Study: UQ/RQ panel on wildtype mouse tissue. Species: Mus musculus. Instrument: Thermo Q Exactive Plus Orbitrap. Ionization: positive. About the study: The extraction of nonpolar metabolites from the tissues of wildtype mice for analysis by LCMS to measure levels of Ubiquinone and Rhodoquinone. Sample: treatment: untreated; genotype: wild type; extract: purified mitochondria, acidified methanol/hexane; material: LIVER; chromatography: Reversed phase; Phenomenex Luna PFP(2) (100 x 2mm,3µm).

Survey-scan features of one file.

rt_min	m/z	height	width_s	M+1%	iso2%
1.58	710.504	1.5e4	4	-	-
1.59	813.520	2.5e4	60	-	-
1.59	754.539	1.5e4	26	-	-
1.60	888.567	1.6e4	2	60	-
1.62	834.612	1.8e4	2	-	-
1.62	730.565	2.9e4	5	42	-
1.63	872.721	1.8e4	8	65	-
1.63	776.561	1.5e4	8	-	-
1.64	768.264	2.4e4	71	-	-
1.64	834.602	1.6e4	7	-	-
1.65	900.746	1.6e4	62	-	-
1.65	888.572	2.3e4	16	-	-
1.65	765.528	1.8e4	31	-	-
1.69	686.543	2.6e4	4	-	-
1.69	772.567	1.8e4	24	-	-
1.69	752.546	1.8e4	6	-	-
1.72	872.711	1.7e4	2	-	-
1.72	838.532	1.5e4	16	-	-
1.72	836.530	3.7e4	32	-	-
1.72	808.500	1.5e4	2	-	-
1.75	642.516	3.5e4	4	33	-
1.75	837.536	2.1e4	16	-	-
1.77	807.500	2.2e4	10	-	-
1.77	852.506	3.1e4	33	61	-
1.77	782.563	1.5e4	11	-	-
1.78	822.471	2.1e4	22	57	-
1.78	825.474	1.5e4	8	-	-
1.79	768.323	2.3e4	32	-	-
1.80	806.496	3.9e4	47	-	-
1.80	868.477	2.2e4	37	73	-
1.81	909.542	1.7e4	15	-	-
1.81	834.610	1.7e4	10	-	-
1.83	768.847	2.5e4	57	-	-
1.83	722.508	1.7e4	27	-	-
1.83	768.783	1.9e4	26	-	-
1.83	808.497	1.6e4	4	36	-
1.84	752.549	1.8e4	11	-	-
1.87	807.500	1.7e4	3	-	-
1.87	808.515	1.5e4	8	-	-
1.89	659.483	1.5e4	4	64	-
1.92	752.557	1.7e4	3	-	-
1.93	872.719	2.1e4	19	-	-
1.93	637.470	1.8e4	3	63	-
1.95	796.572	2.3e4	100	-	-
1.97	772.568	1.7e4	34	-	-
1.97	616.462	1.5e4	7	-	-
2.01	615.459	1.7e4	4	-	-
2.02	837.541	1.6e4	13	-	-
2.03	888.569	1.7e4	60	-	-
2.04	752.545	1.5e4	1	-	-
2.07	768.323	2.0e4	1	-	-
2.08	758.570	2.2e4	45	-	-
2.08	752.555	1.7e4	4	-	-
2.10	832.243	2.3e4	63	-	-
2.10	604.537	1.6e4	12	-	-
2.13	768.783	1.6e4	4	-	-
2.13	909.543	1.6e4	28	-	-
2.15	709.514	2.2e4	76	-	-
2.18	782.573	1.6e4	5	-	-
2.18	644.495	1.6e4	33	62	-
2.18	872.719	1.9e4	11	-	-
2.19	667.502	1.9e4	2	52	-
2.19	834.612	1.9e4	37	-	-
2.23	836.532	2.4e4	36	-	-
2.23	752.546	1.8e4	1	-	-
2.24	722.506	1.7e4	54	-	-
2.27	836.527	1.9e4	1	-	-
2.27	620.439	2.5e4	76	-	-
2.29	806.499	2.2e4	1	-	-
2.33	768.847	1.6e4	2	-	-
2.35	806.514	1.8e4	1	-	-
2.36	834.241	1.8e4	84	-	-
2.36	830.554	1.5e4	2	-	-
2.36	777.563	1.7e4	70	-	-
2.37	806.492	2.1e4	2	-	-
2.37	604.536	1.8e4	16	-	-
2.41	806.501	2.1e4	2	-	-
2.46	813.524	1.7e4	2	-	-
2.56	834.242	1.7e4	22	-	-
2.56	716.537	1.5e4	2	-	-
2.57	604.535	2.0e4	25	-	-
2.61	812.500	4.9e4	12	57	-
2.61	814.527	2.2e4	9	-	-
2.61	902.756	1.7e4	12	68	-
2.61	830.568	2.6e4	4	-	-
2.62	620.518	3.1e4	3	-	-
2.62	834.609	2.8e4	7	51	-
2.62	806.558	2.5e4	2	-	-
2.62	758.571	2.3e4	7	-	-
2.62	805.560	1.7e4	7	-	-
2.63	784.597	1.7e4	2	-	-
2.63	808.598	1.7e4	2	-	-
2.63	786.604	5.6e4	94	48	-
2.63	806.575	2.7e4	4	-	-
2.63	872.719	2.6e4	24	-	-
2.63	832.581	2.0e4	4	-	-
2.63	900.744	1.9e4	17	-	-
2.64	831.572	1.6e4	3	-	-
2.64	784.592	1.5e4	1	51	-
2.69	906.606	1.8e4	68	-	-
2.76	813.510	1.7e4	2	-	-
2.78	812.499	3.0e4	2	-	-
2.83	834.611	2.0e4	57	-	-
2.84	812.522	3.3e4	9	-	-
2.85	813.509	2.0e4	8	-	-
2.85	671.533	4.0e4	4	-	-
2.86	758.574	1.8e4	2	-	-
2.86	672.533	2.6e4	6	33	-
2.86	814.526	1.8e4	16	-	-
2.87	830.565	2.0e4	17	-	-
2.88	758.570	1.8e4	31	-	-
2.92	832.243	2.2e4	93	-	-
2.97	830.571	1.5e4	1	-	-
3.30	834.242	1.8e4	78	-	-
3.38	778.574	1.5e4	17	-	-
3.44	796.569	1.5e4	22	-	-
3.53	737.495	4.8e4	21	-	-
3.60	787.624	1.6e4	4	-	-
3.72	787.507	1.6e4	18	-	-
3.79	786.504	3.5e4	16	-	-
3.79	700.573	2.2e4	9	41	-
3.84	812.596	1.7e4	8	-	-
3.85	786.607	4.2e4	9	-	-
3.90	815.697	1.5e4	18	-	-
3.91	834.609	5.3e4	9	49	-
3.91	808.590	5.3e4	12	40	-
3.91	830.566	5.0e4	12	53	-
3.91	832.585	5.0e4	4	47	-
3.91	804.555	4.6e4	12	-	-
3.91	802.537	4.4e4	4	-	-
3.91	734.576	3.7e4	18	-	-
3.91	784.584	3.3e4	3	-	-
3.91	950.760	1.7e4	4	-	-
3.92	828.547	2.5e4	13	76	-
3.93	713.495	2.1e4	10	-	-
3.96	629.554	3.9e4	14	36	-
3.97	605.549	2.7e4	18	-	-
3.97	604.536	2.4e4	18	-	-
3.98	712.489	4.1e4	13	-	-
3.99	837.521	5.4e4	7	-	-
3.99	762.796	2.4e4	5	-	-
3.99	735.573	2.3e4	7	-	-
3.99	797.581	1.7e4	9	-	-
4.00	778.574	5.5e4	14	-	-
4.00	873.723	3.5e4	12	-	-
4.00	762.218	2.8e4	9	-	-
4.00	820.608	2.3e4	7	-	-
4.00	789.620	2.2e4	10	-	-
4.01	701.399	2.5e4	6	-	-
4.01	749.537	1.5e4	9	-	-
4.02	900.743	5.4e4	12	55	-
4.02	758.571	5.4e4	29	-	-
4.02	742.540	4.4e4	13	-	-
4.02	720.559	3.2e4	13	-	-
4.02	846.620	2.0e4	20	-	-
4.02	654.554	1.8e4	4	-	-
4.03	603.537	5.7e4	15	-	-
4.03	833.439	4.9e4	10	-	-
4.03	955.796	3.8e4	12	-	-
4.03	886.764	3.5e4	11	52	-
4.03	777.578	2.7e4	12	-	-
4.03	820.591	2.2e4	11	50	-
4.03	692.420	2.1e4	3	-	-
4.03	643.514	2.0e4	7	-	-
4.03	833.605	1.6e4	7	-	-
4.03	645.380	1.5e4	11	-	-
4.04	754.566	4.1e4	14	-	-
4.04	784.600	3.3e4	10	-	-
4.04	779.581	3.2e4	14	-	-
4.04	748.542	2.1e4	10	-	-
4.04	641.548	1.9e4	16	-	-
4.05	743.547	2.2e4	10	-	-
4.05	926.757	2.0e4	14	-	-
4.05	652.532	1.7e4	6	-	-
4.05	668.508	1.5e4	5	-	-
4.06	732.557	5.6e4	40	-	-
4.06	759.578	3.0e4	17	-	-
4.06	893.701	1.6e4	5	80	-
4.07	751.533	4.2e4	4	-	-
4.07	747.572	2.5e4	14	-	-
4.07	604.389	2.4e4	8	-	-
4.07	834.458	2.3e4	7	-	-
4.07	839.531	2.2e4	7	-	-
4.07	952.579	2.0e4	10	56	-
4.07	710.495	2.0e4	12	-	-
4.07	631.461	1.9e4	6	-	-
4.07	938.452	1.8e4	7	-	-
4.08	702.532	5.4e4	11	-	-
4.08	731.559	2.5e4	4	-	-
4.08	815.516	2.4e4	5	-	-
4.09	730.572	5.8e4	9	-	-
4.09	677.504	5.2e4	6	-	-
4.09	842.550	3.0e4	10	-	-
4.09	704.527	2.7e4	12	-	-
4.10	647.508	2.2e4	6	-	-
4.10	795.458	2.0e4	4	-	-
4.11	689.524	4.8e4	14	-	-
4.11	660.491	4.0e4	10	-	-
4.11	659.508	3.6e4	13	-	-
4.11	832.639	3.1e4	7	-	-
